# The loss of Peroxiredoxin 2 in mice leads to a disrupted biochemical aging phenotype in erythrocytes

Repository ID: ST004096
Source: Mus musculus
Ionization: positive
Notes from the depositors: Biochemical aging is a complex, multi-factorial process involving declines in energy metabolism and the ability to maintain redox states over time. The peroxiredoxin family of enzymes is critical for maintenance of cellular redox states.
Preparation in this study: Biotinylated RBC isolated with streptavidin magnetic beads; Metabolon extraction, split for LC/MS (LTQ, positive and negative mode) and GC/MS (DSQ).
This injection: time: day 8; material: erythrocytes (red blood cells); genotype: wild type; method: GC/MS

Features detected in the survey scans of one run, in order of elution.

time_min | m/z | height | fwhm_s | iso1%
15.98 | 203.1 | 9.3e4 | 3 | -
15.98 | 189.0 | 6.3e4 | 2 | -
15.99 | 268.9 | 8.5e4 | 2 | -
15.99 | 203.6 | 7.0e4 | 2 | -
15.99 | 309.1 | 6.1e4 | 2 | -
15.99 | 400.4 | 6.1e4 | 2 | -
15.99 | 251.1 | 1.3e5 | 2 | -
15.99 | 131.1 | 8.6e4 | 3 | -
15.99 | 95.3 | 8.5e4 | 4 | -
16.00 | 219.1 | 8.5e4 | 1 | -
16.00 | 250.2 | 9.0e4 | 2 | -
16.01 | 75.3 | 8.9e4 | 2 | -
16.01 | 96.9 | 8.4e4 | 2 | -
16.01 | 165.1 | 7.4e4 | 7 | -
16.01 | 85.2 | 5.9e4 | 2 | -
16.02 | 220.2 | 9.9e4 | 5 | -
16.02 | 338.2 | 8.6e4 | 2 | -
16.02 | 328.9 | 8.4e4 | 2 | -
16.02 | 344.1 | 7.3e4 | 2 | -
16.03 | 194.1 | 1.2e5 | 4 | -
16.03 | 179.1 | 8.6e4 | 8 | -
16.03 | 399.1 | 6.8e4 | 2 | -
16.03 | 401.1 | 1.2e5 | 3 | 35
16.03 | 431.1 | 1.0e5 | 2 | 27
16.03 | 324.5 | 9.3e4 | 1 | -
16.03 | 399.9 | 6.5e4 | 1 | -
16.03 | 87.1 | 6.2e4 | 2 | -
16.03 | 489.2 | 1.1e5 | 1 | -
16.03 | 339.2 | 8.9e4 | 6 | -
16.03 | 195.9 | 6.2e4 | 2 | -
16.04 | 132.5 | 1.2e5 | 2 | -
16.04 | 103.0 | 8.0e4 | 2 | -
16.04 | 204.0 | 6.4e4 | 2 | -
16.04 | 323.6 | 6.1e4 | 2 | -
16.04 | 114.7 | 6.0e4 | 3 | -
16.04 | 96.7 | 8.5e4 | 4 | -
16.05 | 239.2 | 7.7e4 | 2 | -
16.05 | 178.3 | 6.4e4 | 2 | -
16.05 | 326.0 | 1.4e5 | 6 | -
16.05 | 163.3 | 1.1e5 | 1 | -
16.05 | 313.2 | 9.3e4 | 1 | -
16.05 | 278.7 | 7.2e4 | 2 | -
16.05 | 503.1 | 6.1e4 | 5 | -
16.05 | 116.7 | 7.0e4 | 2 | -
16.05 | 250.1 | 6.7e4 | 4 | -
16.05 | 294.2 | 6.0e4 | 1 | -
16.06 | 503.4 | 6.0e4 | 3 | -
16.06 | 97.1 | 8.0e4 | 2 | -
16.06 | 222.4 | 6.8e4 | 2 | -
16.06 | 323.1 | 6.2e4 | 1 | -
16.07 | 148.0 | 1.3e5 | 7 | -
16.07 | 327.5 | 1.1e5 | 1 | -
16.07 | 198.0 | 6.5e4 | 1 | -
16.07 | 220.6 | 9.0e4 | 3 | -
16.07 | 71.5 | 8.5e4 | 2 | -
16.07 | 329.1 | 8.2e4 | 1 | -
16.08 | 416.1 | 6.9e4 | 2 | -
16.08 | 310.6 | 6.7e4 | 2 | -
16.09 | 105.0 | 8.3e4 | 2 | -
16.09 | 118.2 | 7.8e4 | 2 | -
16.09 | 189.2 | 6.8e4 | 4 | -
16.09 | 77.1 | 6.6e4 | 4 | -
16.09 | 265.1 | 2.0e5 | 10 | -
16.09 | 279.1 | 7.8e4 | 2 | -
16.09 | 399.9 | 6.3e4 | 1 | -
16.09 | 254.2 | 6.1e4 | 1 | -
16.10 | 96.9 | 1.2e5 | 7 | -
16.10 | 204.0 | 1.1e5 | 2 | -
16.10 | 266.0 | 1.0e5 | 3 | -
16.10 | 399.3 | 6.2e4 | 1 | -
16.10 | 253.1 | 8.8e4 | 2 | -
16.10 | 131.2 | 6.7e4 | 1 | -
16.10 | 176.1 | 6.1e4 | 4 | -
16.10 | 427.8 | 8.3e4 | 1 | -
16.11 | 204.3 | 9.5e4 | 2 | -
16.11 | 145.4 | 7.7e4 | 4 | -
16.11 | 203.3 | 6.8e4 | 2 | -
16.11 | 69.1 | 6.3e4 | 1 | -
16.11 | 344.1 | 6.3e4 | 2 | -
16.12 | 105.2 | 7.4e4 | 2 | -
16.12 | 382.8 | 6.7e4 | 2 | -
16.12 | 190.5 | 2.2e5 | 1 | -
16.12 | 55.1 | 8.1e4 | 2 | -
16.12 | 95.3 | 9.4e4 | 2 | -
16.12 | 431.5 | 7.8e4 | 1 | -
16.12 | 313.2 | 6.6e4 | 2 | -
16.12 | 203.5 | 6.3e4 | 4 | -
16.13 | 71.7 | 8.5e4 | 1 | -
16.13 | 81.4 | 6.1e4 | 2 | -
16.13 | 132.3 | 9.2e4 | 1 | -
16.14 | 249.0 | 1.5e5 | 4 | -
16.14 | 250.3 | 8.2e4 | 4 | -
16.14 | 280.2 | 2.4e5 | 2 | -
16.15 | 251.3 | 7.0e4 | 1 | -
16.15 | 223.1 | 6.8e4 | 4 | -
16.15 | 315.0 | 6.5e4 | 1 | -
16.15 | 279.4 | 7.9e4 | 3 | -
16.15 | 264.6 | 7.4e4 | 1 | -
16.15 | 146.4 | 1.3e5 | 2 | -
16.16 | 204.7 | 1.3e5 | 4 | -
